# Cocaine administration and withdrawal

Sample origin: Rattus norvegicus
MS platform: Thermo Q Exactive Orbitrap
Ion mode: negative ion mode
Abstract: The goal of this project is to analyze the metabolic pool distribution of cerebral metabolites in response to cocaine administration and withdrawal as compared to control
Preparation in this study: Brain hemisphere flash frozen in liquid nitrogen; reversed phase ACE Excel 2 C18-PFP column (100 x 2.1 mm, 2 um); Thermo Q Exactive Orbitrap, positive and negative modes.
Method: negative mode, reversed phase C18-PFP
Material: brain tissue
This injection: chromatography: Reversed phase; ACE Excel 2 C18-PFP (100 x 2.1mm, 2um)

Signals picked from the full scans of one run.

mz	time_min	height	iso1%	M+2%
398.2	2.16	7.5e3	-	-
652.6	2.16	7.2e3	-	-
433.3	2.16	6.7e3	-	-
116.1	2.16	6.3e3	-	-
472.5	2.16	6.2e3	-	-
746.0	2.16	6.1e3	-	-
590.2	2.16	6.1e3	-	-
340.1	2.17	3.2e4	22	-
559.2	2.17	1.9e4	-	-
706.1	2.17	1.8e4	30	-
844.2	2.17	1.3e4	-	-
376.2	2.17	1.2e4	-	-
287.2	2.17	1.1e4	-	-
699.2	2.17	1.1e4	56	-
884.1	2.17	9.9e3	-	-
827.6	2.17	9.0e3	-	-
980.8	2.17	8.2e3	-	-
666.0	2.17	8.1e3	-	-
496.3	2.17	7.8e3	-	-
470.2	2.17	6.0e3	-	-
178.1	2.17	3.8e4	20	-
839.1	2.17	3.6e4	64	-
350.2	2.17	2.4e4	21	-
349.2	2.17	2.2e4	-	-
374.2	2.17	2.1e4	19	-
339.4	2.17	1.8e4	-	-
611.0	2.17	1.8e4	-	-
371.2	2.17	1.6e4	-	-
632.1	2.17	1.5e4	-	-
383.9	2.17	1.4e4	32	-
630.1	2.17	1.3e4	-	-
649.2	2.17	1.3e4	-	-
838.5	2.17	1.1e4	-	-
302.2	2.17	1.0e4	-	-
446.1	2.17	9.7e3	-	-
610.3	2.17	9.4e3	-	-
324.3	2.17	8.9e3	-	-
388.3	2.17	8.6e3	25	-
504.4	2.17	8.4e3	-	-
729.1	2.17	8.3e3	-	-
